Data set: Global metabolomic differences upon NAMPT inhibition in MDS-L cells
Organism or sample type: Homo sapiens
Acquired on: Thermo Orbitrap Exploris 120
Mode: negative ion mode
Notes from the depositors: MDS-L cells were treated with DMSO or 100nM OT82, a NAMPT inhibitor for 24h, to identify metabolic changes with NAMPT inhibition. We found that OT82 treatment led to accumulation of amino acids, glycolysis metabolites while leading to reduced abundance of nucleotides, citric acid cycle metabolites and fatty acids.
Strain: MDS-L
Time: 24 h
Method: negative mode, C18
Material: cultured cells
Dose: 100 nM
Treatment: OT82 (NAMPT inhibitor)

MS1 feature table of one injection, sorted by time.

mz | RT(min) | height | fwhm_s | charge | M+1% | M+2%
301.104 | 1.75 | 8.5e4 | 1 | - | - | -
207.942 | 1.75 | 6.7e4 | 21 | - | - | -
101.061 | 1.75 | 6.4e4 | 43 | - | - | -
304.079 | 1.75 | 3.0e4 | 1 | - | - | -
137.024 | 1.75 | 3.0e4 | 2 | - | - | -
310.116 | 1.75 | 1.6e5 | 1 | - | - | -
273.098 | 1.75 | 1.4e5 | 2 | 1 | 14 | -
201.113 | 1.75 | 1.3e5 | 1 | - | - | -
199.098 | 1.75 | 8.0e4 | 11 | - | - | -
163.040 | 1.75 | 4.1e4 | 1 | - | - | -
285.098 | 1.75 | 3.1e4 | 3 | - | - | -
165.019 | 1.75 | 3.1e4 | 3 | - | - | -
145.087 | 1.75 | 2.8e4 | 2 | - | - | -
375.166 | 1.76 | 1.4e5 | 1 | - | - | -
151.043 | 1.76 | 6.0e4 | 2 | - | - | -
179.035 | 1.76 | 5.6e4 | 1 | - | - | -
194.989 | 1.76 | 3.1e4 | 5 | - | - | -
85.030 | 1.76 | 1.8e5 | 2 | - | - | -
187.010 | 1.76 | 1.4e5 | 3 | - | - | -
222.956 | 1.76 | 1.0e5 | 45 | - | - | -
176.950 | 1.76 | 8.8e4 | 9 | - | - | -
271.070 | 1.76 | 7.4e4 | 1 | - | - | -
135.045 | 1.77 | 9.2e4 | 3 | - | - | -
129.976 | 1.77 | 3.6e4 | 6 | - | - | -
185.028 | 1.77 | 1.0e5 | 1 | - | - | -
163.953 | 1.77 | 6.1e4 | 24 | - | - | -
513.155 | 1.77 | 3.3e4 | 1 | - | - | -
201.026 | 1.78 | 2.5e5 | 6 | - | - | -
174.955 | 1.78 | 1.9e5 | 47 | - | - | -
389.182 | 1.78 | 1.8e5 | 1 | - | - | -
503.214 | 1.78 | 6.2e4 | 1 | - | - | -
151.040 | 1.78 | 5.5e4 | 2 | - | - | -
151.076 | 1.78 | 5.0e4 | 1 | - | - | -
200.129 | 1.78 | 4.7e4 | 1 | - | - | -
238.913 | 1.78 | 3.7e4 | 6 | - | - | -
311.114 | 1.78 | 3.0e4 | 2 | - | - | -
187.010 | 1.78 | 1.7e5 | 4 | - | - | -
207.012 | 1.78 | 1.4e5 | 1 | - | - | -
171.048 | 1.78 | 6.8e4 | 3 | - | - | -
118.016 | 1.78 | 4.8e4 | 15 | - | - | -
182.010 | 1.79 | 5.8e4 | 1 | - | - | -
191.056 | 1.79 | 4.3e4 | 7 | - | - | -
325.129 | 1.79 | 4.3e4 | 2 | - | - | -
203.023 | 1.79 | 4.0e4 | 6 | - | - | -
287.150 | 1.79 | 3.1e5 | 2 | - | - | -
177.968 | 1.79 | 3.0e5 | 47 | - | - | -
271.166 | 1.79 | 2.0e5 | 2 | - | - | -
157.087 | 1.79 | 1.5e5 | 3 | - | - | -
285.182 | 1.79 | 1.4e5 | 2 | - | - | -
255.124 | 1.79 | 1.2e5 | 5 | - | - | -
433.017 | 1.79 | 1.2e5 | 1 | - | - | -
231.124 | 1.79 | 9.3e4 | 2 | - | - | -
217.108 | 1.79 | 7.3e4 | 5 | - | - | -
183.005 | 1.79 | 6.9e4 | 1 | - | - | -
172.994 | 1.79 | 6.8e4 | 4 | - | - | -
206.944 | 1.79 | 6.5e4 | 16 | - | - | -
225.161 | 1.79 | 5.3e4 | 2 | - | - | -
339.145 | 1.79 | 4.7e4 | 4 | - | - | -
399.166 | 1.79 | 3.9e4 | 3 | - | - | -
499.219 | 1.79 | 3.1e4 | 1 | - | - | -
459.187 | 1.79 | 3.1e4 | 2 | - | - | -
441.177 | 1.79 | 3.0e4 | 2 | - | - | -
189.007 | 1.79 | 3.0e4 | 4 | - | - | -
403.197 | 1.79 | 2.7e5 | 1 | - | - | -
159.103 | 1.79 | 2.6e5 | 2 | - | - | -
415.095 | 1.79 | 2.2e5 | 1 | 1 | 16 | -
183.103 | 1.79 | 1.6e5 | 3 | - | - | -
165.056 | 1.79 | 1.0e5 | 2 | - | - | -
391.050 | 1.79 | 9.4e4 | 1 | - | - | -
261.138 | 1.79 | 7.7e4 | 1 | - | - | -
418.069 | 1.79 | 7.4e4 | 1 | - | - | -
417.074 | 1.79 | 7.3e4 | 1 | - | - | -
249.032 | 1.79 | 7.0e4 | 1 | - | - | -
365.118 | 1.79 | 6.9e4 | 1 | - | - | -
427.197 | 1.79 | 6.3e4 | 3 | - | - | -
517.229 | 1.79 | 6.1e4 | 1 | - | - | -
383.171 | 1.79 | 5.8e4 | 2 | - | - | -
332.059 | 1.79 | 5.7e4 | 1 | - | - | -
231.160 | 1.79 | 5.0e4 | 2 | - | - | -
429.213 | 1.79 | 4.9e4 | 3 | - | - | -
202.026 | 1.79 | 4.7e4 | 4 | - | - | -
443.192 | 1.79 | 4.1e4 | 2 | - | - | -
309.135 | 1.79 | 4.0e4 | 2 | - | - | -
411.166 | 1.79 | 4.0e4 | 2 | - | - | -
457.208 | 1.79 | 3.9e4 | 3 | - | - | -
341.124 | 1.79 | 3.3e4 | 3 | - | - | -
165.092 | 1.79 | 2.8e4 | 2 | - | - | -
573.177 | 1.80 | 1.8e5 | 2 | 1 | 27 | -
342.088 | 1.80 | 9.7e4 | 2 | - | - | -
356.103 | 1.80 | 9.2e4 | 1 | - | - | -
413.182 | 1.80 | 6.2e4 | 3 | - | - | -
531.245 | 1.80 | 6.1e4 | 1 | - | - | -
296.082 | 1.80 | 5.6e4 | 1 | - | - | -
397.187 | 1.80 | 5.4e4 | 3 | - | - | -
289.945 | 1.80 | 4.4e4 | 10 | - | - | -
443.229 | 1.80 | 4.2e4 | 4 | - | - | -
471.224 | 1.80 | 4.1e4 | 2 | - | - | -
367.176 | 1.80 | 4.1e4 | 3 | - | - | -
513.234 | 1.80 | 3.7e4 | 1 | - | - | -
455.228 | 1.80 | 3.6e4 | 2 | - | - | -
425.181 | 1.80 | 3.6e4 | 2 | - | - | -
429.177 | 1.80 | 3.5e4 | 3 | - | - | -
94.030 | 1.80 | 3.4e4 | 14 | - | - | -
275.150 | 1.80 | 1.8e5 | 3 | - | - | -
122.025 | 1.80 | 7.8e4 | 56 | - | - | -
244.985 | 1.80 | 6.3e4 | 1 | - | - | -
399.202 | 1.80 | 6.2e4 | 4 | - | - | -
287.186 | 1.80 | 5.2e4 | 2 | - | - | -
383.207 | 1.80 | 5.2e4 | 5 | - | - | -
97.030 | 1.80 | 4.1e4 | 4 | - | - | -
473.203 | 1.80 | 3.1e4 | 1 | - | - | -
417.213 | 1.81 | 4.4e5 | 1 | - | - | -
257.139 | 1.81 | 3.0e5 | 2 | 1 | 14 | -
456.181 | 1.81 | 2.9e5 | 2 | - | - | -
236.096 | 1.81 | 2.3e5 | 1 | - | - | -
227.129 | 1.81 | 2.0e5 | 5 | - | - | -
269.140 | 1.81 | 1.5e5 | 3 | - | - | -
234.064 | 1.81 | 1.4e5 | 2 | - | - | -
285.171 | 1.81 | 1.3e5 | 2 | - | - | -
239.129 | 1.81 | 1.1e5 | 7 | - | - | -
218.986 | 1.81 | 1.1e5 | 2 | - | - | -
357.107 | 1.81 | 7.0e4 | 2 | - | - | -
262.976 | 1.81 | 6.7e4 | 4 | - | - | -
99.009 | 1.81 | 5.6e4 | 42 | - | - | -
205.072 | 1.81 | 5.0e4 | 2 | - | - | -
413.218 | 1.81 | 3.9e4 | 3 | - | - | -
205.087 | 1.81 | 3.7e4 | 2 | - | - | -
401.241 | 1.81 | 4.2e5 | 2 | 1 | 20 | -
384.250 | 1.81 | 4.1e5 | 2 | 1 | 25 | -
398.266 | 1.81 | 2.9e5 | 2 | - | - | -
355.110 | 1.81 | 1.6e5 | 2 | - | - | -
247.072 | 1.81 | 1.3e5 | 2 | - | - | -
338.245 | 1.81 | 1.2e5 | 1 | - | - | -
319.133 | 1.81 | 1.2e5 | 2 | - | - | -
242.070 | 1.81 | 8.7e4 | 1 | - | - | -
277.123 | 1.81 | 5.9e4 | 2 | - | - | -
253.047 | 1.81 | 4.0e4 | 1 | - | - | -
545.260 | 1.81 | 3.9e4 | 1 | - | - | -
411.202 | 1.81 | 3.8e4 | 3 | - | - | -
514.325 | 1.82 | 4.3e5 | 2 | - | - | -
249.078 | 1.82 | 4.2e5 | 1 | 2 | 21 | -
497.167 | 1.82 | 3.9e5 | 2 | 1 | 30 | -
569.265 | 1.82 | 3.4e5 | 2 | - | - | -
301.166 | 1.82 | 3.0e5 | 2 | - | - | -
173.118 | 1.82 | 3.0e5 | 3 | - | - | -
511.350 | 1.82 | 2.7e5 | 1 | 1 | 36 | -
245.139 | 1.82 | 2.4e5 | 2 | - | - | -
497.335 | 1.82 | 2.2e5 | 1 | 1 | 28 | -
519.149 | 1.82 | 9.3e4 | 2 | - | - | -
323.090 | 1.82 | 9.0e4 | 4 | - | - | -
333.119 | 1.82 | 6.8e4 | 4 | - | - | -
381.132 | 1.82 | 6.6e4 | 3 | - | - | -
193.087 | 1.82 | 5.9e4 | 11 | - | - | -
243.087 | 1.82 | 5.8e4 | 10 | - | - | -
369.192 | 1.82 | 5.5e4 | 3 | - | - | -
168.103 | 1.82 | 5.3e4 | 1 | - | - | -
261.098 | 1.82 | 3.7e4 | 2 | - | - | -
187.061 | 1.82 | 3.5e4 | 1 | - | - | -
501.234 | 1.82 | 2.9e4 | 3 | - | - | -
600.390 | 1.82 | 3.4e5 | 2 | - | - | -
345.155 | 1.82 | 2.9e5 | 6 | - | - | -
268.983 | 1.82 | 2.5e5 | 1 | - | - | -
251.096 | 1.82 | 1.5e5 | 1 | - | - | -
289.166 | 1.82 | 1.2e5 | 2 | - | - | -
682.349 | 1.82 | 1.1e5 | 1 | - | - | -
624.434 | 1.82 | 1.0e5 | 2 | - | - | -
122.025 | 1.82 | 9.0e4 | 3 | - | - | -
321.111 | 1.82 | 7.7e4 | 4 | - | - | -
207.103 | 1.82 | 7.2e4 | 2 | - | - | -
511.183 | 1.82 | 6.8e4 | 1 | - | - | -
347.135 | 1.82 | 6.4e4 | 6 | - | - | -
301.202 | 1.82 | 5.4e4 | 4 | - | - | -
256.086 | 1.82 | 5.3e4 | 1 | - | - | -
339.181 | 1.82 | 5.2e4 | 7 | - | - | -
237.113 | 1.82 | 5.1e4 | 2 | - | - | -
258.171 | 1.82 | 5.0e4 | 2 | - | - | -
163.042 | 1.82 | 4.1e4 | 1 | - | - | -
381.192 | 1.82 | 3.8e4 | 2 | - | - | -
485.239 | 1.82 | 2.9e4 | 2 | - | - | -
273.127 | 1.83 | 4.1e5 | 2 | 2 | 22 | -
287.114 | 1.83 | 1.9e5 | 5 | 1 | 22 | -
273.134 | 1.83 | 1.7e5 | 6 | - | - | -
303.145 | 1.83 | 1.7e5 | 5 | - | - | -
279.127 | 1.83 | 1.5e5 | 3 | - | - | -
162.046 | 1.83 | 9.1e4 | 2 | - | - | -
713.474 | 1.83 | 8.6e4 | 1 | - | - | -
180.056 | 1.83 | 7.9e4 | 2 | - | - | -
207.051 | 1.83 | 7.1e4 | 26 | - | - | -
181.053 | 1.83 | 6.3e4 | 2 | - | - | -
559.276 | 1.83 | 5.9e4 | 2 | - | - | -
263.060 | 1.83 | 5.8e4 | 4 | - | - | -
163.025 | 1.83 | 5.1e4 | 2 | - | - | -
219.088 | 1.83 | 4.8e4 | 3 | - | - | -
323.108 | 1.83 | 3.5e4 | 2 | - | - | -
263.114 | 1.83 | 2.9e4 | 1 | - | - | -
285.134 | 1.83 | 3.9e5 | 2 | 1 | 16 | -
157.069 | 1.83 | 1.4e5 | 4 | - | - | -
498.290 | 1.83 | 1.3e5 | 1 | - | - | -
259.119 | 1.83 | 1.3e5 | 6 | - | - | -
188.137 | 1.83 | 1.2e5 | 3 | - | - | -
